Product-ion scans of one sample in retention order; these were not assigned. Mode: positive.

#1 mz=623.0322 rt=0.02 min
	393.9704 17%
	413.9781 11%
	415.9720 11%
	455.9869 16%
	475.9926 20%
	477.9896 33%
	540.0067 90%
	541.0106 10%
	558.0169 31%
	623.0319 100%

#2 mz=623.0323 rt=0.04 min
	393.9702 19%
	413.9769 12%
	415.9721 11%
	455.9872 17%
	475.9938 19%
	477.9885 35%
	540.0057 92%
	541.0099 11%
	558.0157 29%
	623.0312 100%

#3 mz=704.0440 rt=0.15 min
	596.6711 4%
	602.0268 19%
	622.0298 4%
	644.0121 100%
	645.0241 8%
	646.0188 6%
	695.9528 4%

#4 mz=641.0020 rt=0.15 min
	319.0597 12%
	518.0028 13%
	562.0366 13%
	602.0154 100%
	603.0195 17%
	604.0226 11%

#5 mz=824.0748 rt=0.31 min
	203.0527 80%
	204.0532 7%
	644.0109 100%
	645.0164 13%

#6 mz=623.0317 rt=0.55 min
	331.9541 9%
	393.9709 17%
	413.9765 12%
	415.9742 10%
	455.9879 18%
	475.9936 18%
	477.9897 35%
	540.0068 97%
	558.0172 31%
	623.0316 100%

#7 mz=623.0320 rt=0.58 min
	393.9704 18%
	413.9783 12%
	415.9728 11%
	455.9879 17%
	475.9944 20%
	477.9895 38%
	540.0062 86%
	541.0065 11%
	558.0167 31%
	623.0324 100%

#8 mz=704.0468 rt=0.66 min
	569.6542 5%
	582.0331 5%
	602.0284 10%
	644.0140 100%
	645.0114 13%

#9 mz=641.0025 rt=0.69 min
	602.0244 100%
	603.0262 18%

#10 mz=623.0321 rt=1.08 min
	393.9702 20%
	413.9780 13%
	415.9734 13%
	455.9894 17%
	475.9944 18%
	477.9896 37%
	540.0064 92%
	541.0081 10%
	558.0154 29%
	623.0311 100%

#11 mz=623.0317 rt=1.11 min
	393.9702 18%
	413.9764 12%
	415.9713 13%
	455.9867 18%
	475.9936 21%
	477.9887 35%
	540.0067 90%
	541.0092 11%
	558.0159 29%
	623.0322 100%

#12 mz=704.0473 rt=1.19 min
	116.9640 4%
	274.0055 4%
	330.9898 5%
	468.4547 4%
	478.9983 5%
	542.0102 4%
	602.0219 12%
	644.0087 100%
	645.0176 15%
	646.0262 5%

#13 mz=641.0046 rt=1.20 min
	393.9447 38%
	518.0145 30%
	540.0047 36%
	602.0198 100%
	603.0324 53%

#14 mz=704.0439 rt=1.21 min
	98.9884 4%
	268.1310 4%
	411.4510 4%
	540.0092 5%
	602.0237 18%
	622.0225 7%
	644.0125 100%
	645.0138 19%
	679.9749 5%

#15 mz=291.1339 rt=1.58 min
	186.1131 15%
	199.1221 18%
	200.1262 6%
	214.1118 21%
	227.1205 47%
	228.1214 14%
	245.1256 41%
	273.1237 100%
	274.1277 16%
	291.1328 14%

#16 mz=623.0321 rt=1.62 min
	393.9704 19%
	413.9756 12%
	415.9745 11%
	455.9869 14%
	475.9931 20%
	477.9891 36%
	540.0057 92%
	541.0090 10%
	558.0163 31%
	623.0329 100%

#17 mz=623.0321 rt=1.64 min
	393.9712 20%
	413.9756 11%
	415.9716 12%
	455.9880 16%
	475.9950 23%
	477.9889 34%
	540.0068 94%
	541.0092 10%
	558.0172 29%
	623.0320 100%

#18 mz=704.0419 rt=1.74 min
	300.9829 6%
	373.9701 7%
	518.0020 7%
	602.0213 19%
	603.0275 6%
	622.0383 5%
	644.0121 100%
	645.0380 9%
	646.0148 10%
	685.9754 7%

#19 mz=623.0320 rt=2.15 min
	393.9700 17%
	413.9782 12%
	415.9727 12%
	455.9860 16%
	475.9936 18%
	477.9894 31%
	540.0062 88%
	541.0070 11%
	558.0158 30%
	623.0313 100%

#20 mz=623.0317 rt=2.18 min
	393.9699 18%
	413.9771 11%
	415.9738 12%
	455.9883 17%
	475.9925 22%
	477.9886 33%
	540.0064 100%
	541.0093 10%
	558.0165 35%
	623.0321 97%

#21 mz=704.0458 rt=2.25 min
	274.9320 5%
	299.1904 4%
	570.9609 4%
	582.0215 5%
	602.0208 12%
	622.0398 4%
	644.0085 100%
	645.0170 14%
	678.9855 4%

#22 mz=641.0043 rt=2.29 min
	290.9896 16%
	301.1134 36%
	354.1773 15%
	539.9993 20%
	602.0237 100%
	603.0266 39%
	622.0293 21%
	641.0079 26%

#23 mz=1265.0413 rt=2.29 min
	600.2679 5%
	622.0193 6%
	644.0106 100%
	645.0135 16%
	646.0136 10%
	818.4922 5%
	876.2167 5%

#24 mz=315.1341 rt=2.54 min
	227.1194 25%
	228.1216 6%
	251.1145 16%
	252.1123 6%
	255.1139 100%
	256.1147 18%
	267.1118 13%
	269.1301 6%
	297.1317 9%
	315.1331 20%

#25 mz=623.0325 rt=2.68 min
	393.9709 19%
	413.9773 12%
	415.9720 12%
	455.9875 16%
	475.9940 21%
	477.9897 35%
	540.0060 93%
	541.0069 11%
	558.0167 29%
	623.0319 100%

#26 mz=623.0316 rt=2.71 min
	331.9530 10%
	393.9696 18%
	413.9771 11%
	415.9727 12%
	455.9867 19%
	475.9938 19%
	477.9886 35%
	540.0061 97%
	558.0162 31%
	623.0322 100%

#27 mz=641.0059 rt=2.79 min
	347.1112 10%
	421.9355 10%
	500.1939 10%
	540.0020 12%
	602.0200 100%
	603.0260 18%
	622.0205 13%

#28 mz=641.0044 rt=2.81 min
	310.4835 10%
	317.4955 9%
	561.9965 11%
	602.0255 100%
	640.9971 12%

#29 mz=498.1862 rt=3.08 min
	138.0525 10%
	180.0640 45%
	198.0791 13%
	241.0969 10%
	255.1129 100%
	256.1173 26%
	283.1086 18%
	301.1197 43%
	420.1594 13%
	462.1668 15%

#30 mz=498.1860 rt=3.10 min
	180.0664 41%
	198.0750 13%
	253.0962 12%
	255.1131 100%
	256.1211 16%
	299.1003 14%
	301.1160 62%
	302.1246 16%
	462.1717 48%
	463.1643 15%

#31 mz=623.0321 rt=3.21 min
	331.9541 12%
	393.9704 21%
	413.9766 13%
	455.9875 18%
	475.9929 20%
	477.9890 38%
	540.0060 100%
	541.0112 12%
	558.0161 33%
	623.0321 97%

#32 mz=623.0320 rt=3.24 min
	393.9697 19%
	413.9769 13%
	415.9733 12%
	455.9872 20%
	475.9926 20%
	477.9897 35%
	540.0054 93%
	541.0080 11%
	558.0167 31%
	623.0315 100%

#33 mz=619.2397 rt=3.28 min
	255.1127 93%
	256.1159 17%
	283.1081 17%
	301.1183 82%
	393.9698 20%
	455.9869 18%
	475.9932 22%
	477.9893 38%
	540.0059 100%
	558.0176 32%

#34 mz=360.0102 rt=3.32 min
	164.0842 4%
	165.0925 46%
	166.0913 7%
	243.1380 11%
	245.0492 100%
	246.0532 8%
	247.0425 8%
	261.1495 8%

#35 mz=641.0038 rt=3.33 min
	210.0798 35%
	315.1213 27%
	440.9988 22%
	569.0530 23%
	576.9720 23%
	602.0214 100%
	603.0243 32%

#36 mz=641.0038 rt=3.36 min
	496.1501 22%
	505.6635 21%
	540.0069 20%
	541.9516 24%
	602.0210 100%
	603.0467 34%
	638.1976 19%
	640.9992 23%

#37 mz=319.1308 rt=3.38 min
	210.0899 12%
	214.0873 13%
	227.1178 18%
	228.1026 20%
	240.0905 12%
	242.0845 9%
	255.1129 100%
	256.0976 70%
	257.1023 11%
	302.1039 19%

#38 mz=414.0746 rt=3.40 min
	210.0221 15%
	292.0243 12%
	330.0441 51%
	331.0429 11%
	356.0293 23%
	373.0472 29%
	374.0322 100%
	375.0401 11%
	391.0613 18%
	392.0451 14%

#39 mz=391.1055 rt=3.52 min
	149.0223 8%
	154.0590 9%
	196.0735 5%
	197.0811 100%
	198.0835 17%
	233.1224 5%
	277.0378 21%
	278.0406 8%
	293.1392 7%

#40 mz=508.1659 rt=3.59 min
	126.0224 13%
	165.0919 74%
	166.0922 9%
	245.0475 100%
	246.0502 10%
	247.0477 7%
	257.0485 7%
	264.1274 10%
	276.1267 11%
	285.0813 11%

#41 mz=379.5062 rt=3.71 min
	227.1167 17%
	228.1041 15%
	240.0878 11%
	241.0979 49%
	255.1123 100%
	256.0988 53%
	257.1304 11%
	283.1063 27%
	284.0933 24%
	302.1017 20%

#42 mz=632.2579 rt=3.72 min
	152.0729 35%
	206.0489 41%
	234.0447 58%
	253.1958 100%
	254.1952 20%
	264.0933 22%
	391.2643 51%
	409.2715 29%
	516.2790 30%
	534.2831 32%

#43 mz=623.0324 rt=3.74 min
	331.9531 12%
	393.9711 22%
	413.9762 12%
	415.9726 14%
	455.9882 18%
	475.9943 21%
	477.9899 42%
	540.0063 100%
	558.0164 30%
	623.0322 100%

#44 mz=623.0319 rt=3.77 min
	393.9702 18%
	413.9768 10%
	415.9715 12%
	455.9873 15%
	475.9941 18%
	477.9897 33%
	540.0060 89%
	541.0095 11%
	558.0180 28%
	623.0319 100%

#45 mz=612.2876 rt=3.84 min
	251.1775 27%
	373.2453 20%
	391.2627 57%
	409.2851 18%
	485.2877 60%
	486.2843 29%
	487.2990 26%
	552.3010 57%
	594.2790 42%
	612.2880 100%

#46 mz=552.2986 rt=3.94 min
	149.0959 50%
	152.0695 38%
	206.0475 60%
	216.0332 30%
	234.0438 74%
	253.1943 100%
	271.2069 45%
	391.2636 33%
	516.2823 21%
	552.2927 24%

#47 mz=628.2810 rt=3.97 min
	253.1938 10%
	310.0066 28%
	556.2156 22%
	557.2120 13%
	574.2296 16%
	592.2480 10%
	592.2792 10%
	610.2608 21%
	626.2634 50%
	628.2807 100%

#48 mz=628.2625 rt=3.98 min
	304.0334 38%
	310.0027 70%
	322.0373 23%
	556.2203 100%
	557.2155 31%
	574.2307 66%
	575.2278 31%
	608.2574 33%
	610.2537 50%
	626.2679 89%

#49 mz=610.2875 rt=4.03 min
	148.0026 96%
	253.1941 68%
	451.2886 39%
	469.2914 100%
	485.2833 40%
	487.2986 83%
	538.2517 58%
	556.2648 62%
	574.2830 65%
	592.2636 42%

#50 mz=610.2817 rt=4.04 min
	148.0034 74%
	253.1923 81%
	391.2601 56%
	469.2929 95%
	470.2907 55%
	485.2815 66%
	556.2695 100%
	574.2803 56%
	594.2750 69%
	608.2517 58%

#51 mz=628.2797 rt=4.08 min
	487.3055 3%
	555.2059 2%
	590.2245 5%
	592.2500 3%
	605.2690 4%
	608.2239 3%
	609.2330 2%
	610.2713 10%
	626.2458 5%
	628.2821 100%

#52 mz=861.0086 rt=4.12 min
	238.0742 20%
	502.2978 45%
	503.3014 14%
	520.3081 43%
	521.3120 14%
	538.3189 41%
	556.3295 72%
	557.3328 23%
	574.3402 100%
	575.3434 31%

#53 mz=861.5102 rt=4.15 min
	238.0742 20%
	255.2105 17%
	502.2981 49%
	503.3012 17%
	520.3086 47%
	538.3193 42%
	556.3298 74%
	557.3329 27%
	574.3403 100%
	575.3435 35%

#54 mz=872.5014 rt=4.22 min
	471.3072 100%
	472.3105 30%
	502.2977 57%
	520.3081 55%
	538.3194 47%
	556.3288 71%
	574.3400 90%
	575.3431 38%
	596.3212 96%
	597.3250 33%

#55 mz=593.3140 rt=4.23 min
	253.1951 13%
	255.2103 15%
	271.2047 13%
	395.2942 20%
	413.3040 8%
	471.3074 100%
	472.3115 11%
	502.2995 14%
	520.3085 10%
	576.2662 7%

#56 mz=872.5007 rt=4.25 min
	238.0731 27%
	471.3062 100%
	502.2982 58%
	520.3080 57%
	538.3187 46%
	556.3301 70%
	574.3392 91%
	575.3423 33%
	596.3215 97%
	597.3263 33%

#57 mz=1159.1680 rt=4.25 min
	471.3059 10%
	520.3071 10%
	538.3179 15%
	556.3299 34%
	557.3337 12%
	574.3391 100%
	575.3428 32%
	576.3446 11%
	596.3220 37%
	597.3242 14%

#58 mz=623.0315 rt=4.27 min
	393.9697 20%
	413.9760 13%
	415.9724 12%
	455.9877 16%
	475.9930 22%
	477.9893 37%
	540.0054 96%
	541.0090 11%
	558.0164 29%
	623.0314 100%

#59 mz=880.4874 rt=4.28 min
	238.0742 38%
	471.3063 70%
	502.2990 55%
	520.3071 79%
	521.3116 33%
	538.3192 44%
	556.3325 79%
	574.3393 100%
	596.3248 89%
	618.3031 34%

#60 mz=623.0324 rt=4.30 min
	393.9700 20%
	413.9768 14%
	415.9730 14%
	455.9882 20%
	475.9930 21%
	477.9882 38%
	540.0051 98%
	541.0081 11%
	558.0166 32%
	623.0316 100%

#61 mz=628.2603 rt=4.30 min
	310.0042 58%
	556.2198 55%
	557.2159 21%
	574.2299 39%
	575.2273 17%
	592.2375 39%
	593.2413 16%
	610.2480 70%
	611.2485 31%
	628.2598 100%

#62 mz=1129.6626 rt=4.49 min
	236.0589 73%
	504.3145 35%
	520.3094 94%
	521.3112 31%
	522.3228 29%
	538.3196 71%
	540.3360 45%
	556.3294 75%
	574.3414 100%
	575.3488 31%

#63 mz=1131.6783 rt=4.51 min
	504.3136 39%
	520.3085 70%
	521.3100 23%
	522.3229 29%
	538.3185 67%
	540.3329 45%
	556.3303 50%
	558.3451 26%
	574.3402 100%
	575.3448 32%

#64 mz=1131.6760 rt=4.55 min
	238.0744 42%
	455.3116 32%
	504.3134 45%
	505.3156 18%
	522.3224 30%
	540.3355 38%
	541.3376 15%
	558.3448 100%
	559.3484 35%
	580.3275 24%

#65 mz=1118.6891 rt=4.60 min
	238.0739 21%
	397.3091 12%
	504.3134 30%
	505.3165 11%
	522.3239 24%
	540.3347 32%
	541.3384 12%
	558.3453 100%
	559.3485 38%
	560.3473 12%

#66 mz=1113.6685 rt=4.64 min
	238.0739 19%
	397.3094 11%
	504.3135 28%
	505.3164 8%
	522.3239 23%
	523.3274 7%
	540.3343 31%
	541.3380 9%
	558.3450 100%
	559.3484 27%

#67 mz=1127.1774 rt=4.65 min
	238.0743 10%
	455.3133 12%
	504.3153 9%
	522.3245 9%
	540.3353 17%
	558.3455 100%
	559.3480 32%
	560.3474 10%
	580.3274 31%
	581.3283 10%

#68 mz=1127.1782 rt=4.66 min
	238.0740 12%
	455.3114 12%
	504.3116 10%
	522.3232 11%
	540.3346 17%
	558.3456 100%
	559.3484 34%
	560.3465 10%
	580.3262 33%
	581.3297 12%

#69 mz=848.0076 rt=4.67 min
	238.0744 48%
	455.3136 100%
	456.3171 32%
	504.3142 71%
	522.3242 45%
	540.3353 39%
	558.3464 92%
	559.3484 27%
	580.3273 79%
	581.3303 25%

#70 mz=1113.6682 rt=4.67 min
	238.0739 20%
	397.3092 11%
	504.3129 29%
	505.3163 8%
	522.3236 24%
	523.3271 6%
	540.3342 31%
	541.3374 8%
	558.3447 100%
	559.3477 27%

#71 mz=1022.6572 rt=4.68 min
	238.0746 80%
	397.3087 31%
	504.3149 100%
	505.3169 36%
	522.3246 55%
	523.3248 17%
	540.3371 65%
	541.3351 17%
	558.3461 81%
	559.3523 34%

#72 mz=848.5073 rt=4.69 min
	238.0740 45%
	455.3116 100%
	456.3145 28%
	504.3130 62%
	522.3245 36%
	540.3348 33%
	558.3445 70%
	559.3480 25%
	580.3272 71%
	581.3327 25%

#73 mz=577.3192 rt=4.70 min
	238.0740 6%
	255.2104 5%
	455.3115 100%
	456.3155 11%
	504.3132 18%
	505.3168 7%
	522.3219 4%
	526.2936 5%

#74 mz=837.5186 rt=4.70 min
	238.0746 53%
	397.3095 14%
	504.3134 68%
	505.3181 22%
	522.3246 54%
	523.3276 16%
	540.3349 47%
	541.3387 15%
	558.3460 100%
	559.3493 37%

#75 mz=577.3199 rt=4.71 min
	238.0739 5%
	379.3014 5%
	455.3120 100%
	456.3157 11%
	504.3131 23%
	505.3177 8%
	522.3245 5%
	526.2985 6%

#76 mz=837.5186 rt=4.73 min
	238.0738 52%
	397.3108 16%
	504.3125 87%
	505.3177 30%
	522.3232 70%
	523.3255 25%
	540.3345 51%
	541.3389 17%
	558.3456 100%
	559.3481 33%

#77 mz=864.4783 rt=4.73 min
	238.0742 42%
	504.3113 100%
	505.3138 32%
	522.3246 64%
	523.3276 19%
	540.3356 46%
	558.3450 59%
	559.3464 19%
	612.2642 47%
	613.2662 20%

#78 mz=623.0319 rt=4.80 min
	393.9702 18%
	413.9769 12%
	415.9720 11%
	455.9863 15%
	475.9932 18%
	477.9890 34%
	540.0052 90%
	541.0085 11%
	558.0156 30%
	623.0308 100%

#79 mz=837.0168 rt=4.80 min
	379.3022 5%
	504.3142 57%
	505.3181 21%
	506.3163 6%
	522.3229 100%
	523.3247 38%
	524.3231 8%
	540.3306 8%

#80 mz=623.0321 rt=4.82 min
	393.9695 21%
	413.9773 13%
	415.9718 13%
	455.9874 19%
	475.9935 22%
	477.9898 37%
	540.0060 98%
	541.0098 12%
	558.0170 33%
	623.0312 100%

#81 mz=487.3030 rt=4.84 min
	159.1164 5%
	187.1452 4%
	213.1642 4%
	215.1768 4%
	266.2067 6%
	267.2173 4%
	273.2280 4%
	285.2635 4%
	370.3078 5%
	487.3040 100%

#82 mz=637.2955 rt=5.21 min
	459.3440 14%
	558.2465 11%
	559.2503 7%
	560.2480 100%
	561.2510 23%
	562.2442 8%
	576.2535 8%
	578.2632 12%
	584.2401 8%
	596.2752 10%

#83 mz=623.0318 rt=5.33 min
	393.9706 20%
	413.9762 13%
	415.9720 13%
	455.9860 19%
	475.9929 21%
	477.9892 37%
	540.0058 100%
	541.0091 12%
	558.0165 35%
	623.0318 100%

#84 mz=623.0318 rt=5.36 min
	331.9540 11%
	393.9724 17%
	413.9766 11%
	415.9729 13%
	455.9865 16%
	475.9939 17%
	477.9889 34%
	540.0063 91%
	558.0153 29%
	623.0323 100%

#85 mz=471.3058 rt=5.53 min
	114.0557 1%
	141.0904 1%
	161.1399 1%
	225.1772 1%
	253.2176 1%
	266.1982 1%
	395.2913 1%
	411.4954 1%
	469.2990 1%
	471.3070 100%

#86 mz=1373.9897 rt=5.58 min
	471.3077 100%
	472.3110 56%
	473.3179 23%
	474.3243 4%
	919.6289 29%
	920.6307 52%
	921.6377 36%
	922.0192 5%
	922.6388 13%
	923.6461 5%

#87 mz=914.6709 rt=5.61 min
	253.1948 14%
	271.2051 66%
	272.2084 13%
	395.2932 86%
	396.2970 25%
	413.3041 100%
	414.3080 26%
	431.3144 25%
	466.3520 19%
	471.3076 70%

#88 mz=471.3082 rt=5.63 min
	99.9913 1%
	107.0875 1%
	149.1276 1%
	241.0783 1%
	255.2137 2%
	310.9755 1%
	395.3039 1%
	455.3068 2%
	456.3173 2%
	471.3076 100%

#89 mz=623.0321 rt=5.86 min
	393.9713 20%
	413.9770 13%
	415.9734 13%
	455.9865 20%
	475.9916 22%
	477.9903 39%
	540.0060 96%
	541.0073 12%
	558.0168 31%
	623.0321 100%

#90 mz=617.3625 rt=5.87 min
	351.9571 21%
	393.9744 21%
	441.3317 100%
	442.3327 61%
	455.9915 20%
	459.3513 26%
	475.9991 22%
	477.9932 24%
	540.0046 83%
	558.0176 21%

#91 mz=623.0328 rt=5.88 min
	331.9540 12%
	393.9701 23%
	413.9776 17%
	415.9714 14%
	455.9874 18%
	475.9948 21%
	477.9897 34%
	540.0065 100%
	558.0159 33%
	623.0320 91%

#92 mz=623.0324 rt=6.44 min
	393.9698 22%
	413.9766 13%
	415.9726 16%
	455.9861 18%
	475.9920 24%
	477.9888 41%
	540.0056 100%
	541.0075 12%
	558.0160 38%
	623.0316 95%

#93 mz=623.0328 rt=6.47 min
	393.9693 20%
	413.9776 14%
	415.9732 13%
	455.9875 20%
	475.9956 23%
	477.9899 40%
	540.0065 100%
	541.0131 12%
	558.0175 31%
	623.0327 94%

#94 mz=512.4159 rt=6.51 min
	133.0860 100%
	134.0890 10%
	177.1121 31%
	178.1150 20%
	221.1376 14%
	239.1516 19%
	283.1783 37%
	327.2027 51%
	328.2078 13%
	423.2346 9%

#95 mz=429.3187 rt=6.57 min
	97.0991 6%
	135.1178 6%
	169.0344 6%
	210.9823 6%
	240.9258 5%
	311.2932 100%
	312.2971 19%
	324.3218 15%
	371.1887 10%
	429.3192 30%

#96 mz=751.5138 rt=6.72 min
	184.0733 4%
	190.0318 2%
	203.1091 3%
	289.1441 2%
	455.9790 3%
	539.7102 3%
	602.0192 2%
	711.9370 2%
	723.4449 2%
	751.5189 100%

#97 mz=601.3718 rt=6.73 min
	169.9942 5%
	270.2384 6%
	330.0252 5%
	423.3250 100%
	424.3284 27%
	425.3356 14%

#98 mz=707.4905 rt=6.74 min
	121.1058 1%
	180.0997 1%
	184.0731 6%
	185.0791 1%
	622.0321 1%
	707.4923 100%

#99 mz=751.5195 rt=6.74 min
	184.0735 15%
	185.0751 8%
	275.9292 3%
	290.0881 3%
	352.9340 3%
	392.1910 3%
	477.9852 3%
	602.0103 3%
	729.9431 7%
	751.5173 100%

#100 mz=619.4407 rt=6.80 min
	184.0733 100%
	185.0765 6%
	393.9703 7%
	455.9863 6%
	475.9941 7%
	477.9887 13%
	540.0063 34%
	558.0172 12%
	619.4393 25%

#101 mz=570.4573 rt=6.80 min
	131.0421 9%
	133.0858 100%
	177.1126 80%
	283.1771 11%
	327.2000 13%
	371.2307 68%
	372.2305 23%
	510.2877 15%
	531.2679 27%
	532.2636 10%

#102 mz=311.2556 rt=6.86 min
	156.1767 2%
	184.0732 54%
	203.2079 3%
	236.2354 14%
	237.2406 6%
	254.8653 3%
	264.2679 3%
	309.3154 5%
	311.2548 100%

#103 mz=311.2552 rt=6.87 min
	124.9970 8%
	141.9580 4%
	184.0733 36%
	222.1032 3%
	230.1372 4%
	236.2411 18%
	260.2306 3%
	271.1012 4%
	309.3154 3%
	311.2558 100%

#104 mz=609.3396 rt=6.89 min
	184.0750 3%
	193.1028 2%
	213.0080 2%
	254.9771 2%
	321.2090 2%
	557.0917 2%
	607.3340 2%
	609.3386 100%

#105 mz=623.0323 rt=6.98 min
	331.9529 15%
	393.9707 22%
	413.9758 16%
	415.9720 14%
	455.9866 20%
	475.9926 24%
	477.9892 40%
	540.0064 100%
	558.0177 33%
	623.0327 100%

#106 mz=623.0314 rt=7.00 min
	393.9704 21%
	413.9753 16%
	415.9722 16%
	455.9867 19%
	475.9922 24%
	477.9893 35%
	540.0058 100%
	541.0076 13%
	558.0140 31%
	623.0317 97%

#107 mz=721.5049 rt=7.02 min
	123.1167 2%
	184.0751 8%
	190.1337 3%
	285.0553 2%
	302.1075 2%
	684.1944 2%
	721.5084 100%

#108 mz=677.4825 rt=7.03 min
	184.0728 33%
	185.0765 4%
	186.0773 1%
	205.0130 2%
	677.4812 100%

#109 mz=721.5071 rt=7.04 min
	113.0551 2%
	184.0685 2%
	197.0789 2%
	373.1900 2%
	503.3288 2%
	721.5079 100%

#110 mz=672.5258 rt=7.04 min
	133.0834 36%
	134.0944 6%
	149.0983 5%
	177.1111 23%
	184.0732 100%
	221.1377 13%
	309.1902 6%
	415.2496 7%
	459.2838 21%

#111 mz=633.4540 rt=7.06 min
	184.0727 100%
	185.0772 6%
	633.4558 71%

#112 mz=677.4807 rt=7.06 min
	124.9962 1%
	184.0735 26%
	311.2644 1%
	677.4795 100%

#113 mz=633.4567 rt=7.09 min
	184.0731 100%
	633.4545 46%

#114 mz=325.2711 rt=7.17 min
	96.0178 3%
	184.0716 17%
	207.9414 3%
	218.9977 5%
	246.8877 3%
	265.2711 3%
	310.3091 5%
	325.2722 100%

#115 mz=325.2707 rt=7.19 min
	95.0831 5%
	123.1120 5%
	124.9989 12%
	184.0740 19%
	325.2709 100%

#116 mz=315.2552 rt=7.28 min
	125.0001 6%
	184.0731 100%
	185.0777 8%
	236.2370 6%
	264.2682 67%
	265.2722 11%

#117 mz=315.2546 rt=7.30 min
	125.0002 7%
	184.0728 100%
	185.0754 6%
	264.2680 60%
	265.2709 14%

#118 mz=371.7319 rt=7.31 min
	184.0733 100%
	185.0769 6%
	214.9393 8%
	237.9922 7%
	240.0067 6%
	254.0050 9%
	256.0030 79%
	257.0071 6%
	264.2669 23%
	274.0127 33%

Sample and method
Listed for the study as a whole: Alouatta sara, Amazona leucocephala, apteryx mantelli, Arapaima gigas
MS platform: maXis
Sample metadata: material: gall bladder; method: positive ESI, C18, maXis qTOF; order: testudines; extract: methanol (100%)
Dataset: BileAcid - AnimalExtracts 88 positive
Keywords: bile acid, animal extract
